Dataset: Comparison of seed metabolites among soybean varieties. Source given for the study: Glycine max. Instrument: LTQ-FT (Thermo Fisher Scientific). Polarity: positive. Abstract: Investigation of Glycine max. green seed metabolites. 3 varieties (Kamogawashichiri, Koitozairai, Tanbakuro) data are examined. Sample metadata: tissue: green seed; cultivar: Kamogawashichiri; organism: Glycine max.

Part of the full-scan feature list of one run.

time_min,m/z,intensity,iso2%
21.61,469.354,2.3e3,-
21.61,1026.970,2.0e3,-
21.61,216.558,1.5e3,-
21.61,553.098,1.4e3,-
21.61,1102.616,1.4e3,-
21.61,433.138,1.4e3,-
21.61,433.076,1.2e3,-
21.65,216.553,5.4e3,-
21.65,216.555,5.4e3,-
21.65,216.560,1.4e3,-
21.65,378.055,7.9e2,-
21.69,236.184,2.2e3,-
21.69,378.016,1.9e3,-
21.73,720.269,2.2e3,-
21.73,376.053,9.8e2,-
21.73,379.032,8.8e2,-
21.77,1139.653,6.3e3,-
21.77,460.197,1.8e3,-
21.81,291.097,2.4e3,-
21.81,1140.616,9.2e2,-
21.85,1141.660,2.2e3,-
21.85,810.440,2.1e3,-
21.85,1123.706,1.7e3,-
21.85,460.226,1.4e3,-
21.85,611.287,1.2e3,-
21.85,810.827,9.7e2,-
21.85,1102.537,8.4e2,-
21.90,379.038,3.0e3,-
21.90,1118.771,2.4e3,-
21.90,460.219,1.5e3,-
21.90,304.634,1.4e3,-
21.90,1133.741,1.2e3,-
21.90,405.203,1.0e3,-
21.90,1102.579,9.6e2,-
21.94,266.233,1.7e3,-
21.94,1101.825,9.3e2,-
21.94,1139.563,8.2e2,-
21.99,495.113,2.8e3,-
21.99,540.613,2.4e3,-
21.99,378.016,2.2e3,-
21.99,810.873,2.0e3,-
21.99,541.282,1.8e3,-
21.99,609.243,1.4e3,-
21.99,1125.682,1.3e3,-
22.04,503.118,3.9e3,-
22.04,512.140,2.6e3,-
22.04,551.854,1.3e3,-
22.04,1123.731,1.0e3,-
22.08,811.419,6.5e3,-
22.08,606.275,3.9e3,-
22.08,976.364,2.7e3,-
22.08,457.192,1.8e3,-
22.08,639.186,1.6e3,-
22.08,380.042,1.0e3,-
22.13,639.128,2.6e3,-
22.13,639.173,2.2e3,-
22.13,656.153,1.5e3,-
22.13,621.145,1.4e3,-
22.17,610.210,7.7e2,-
22.22,895.324,6.3e3,-
22.22,435.129,5.7e3,-
22.22,505.134,4.6e3,-
22.22,395.191,3.6e3,-
22.22,506.138,3.1e3,-
22.22,912.351,2.8e3,-
22.22,1101.576,1.3e3,-
22.26,810.851,9.5e2,-
22.26,610.234,7.9e2,-
22.31,419.170,5.7e3,-
22.31,401.159,3.7e3,-
22.31,609.295,3.1e3,-
22.31,609.307,2.2e3,-
22.31,609.269,1.7e3,-
22.31,482.129,1.4e3,-
22.31,304.641,1.3e3,-
22.35,626.172,5.1e3,-
22.35,654.240,2.6e3,-
22.35,609.160,1.8e3,-
22.35,1139.614,1.4e3,-
22.35,198.185,1.4e3,-
22.35,811.377,1.1e3,-
22.35,267.236,8.0e2,-
22.40,377.180,2.2e3,-
22.40,810.942,1.7e3,-
22.40,1119.779,1.4e3,-
22.40,1123.709,1.4e3,-
22.44,435.129,6.4e3,-
22.44,572.234,6.2e3,-
22.44,555.207,6.0e3,-
22.44,412.219,3.4e3,-
22.44,749.267,1.4e3,-
22.49,610.284,6.5e3,-
22.49,1123.677,4.4e3,22
22.49,365.196,3.3e3,-
22.49,1123.585,2.0e3,-
22.53,1101.749,2.2e3,-
22.53,376.019,2.1e3,-
22.53,235.173,1.7e3,-
22.53,1101.825,1.1e3,-
22.57,1107.560,5.7e3,-
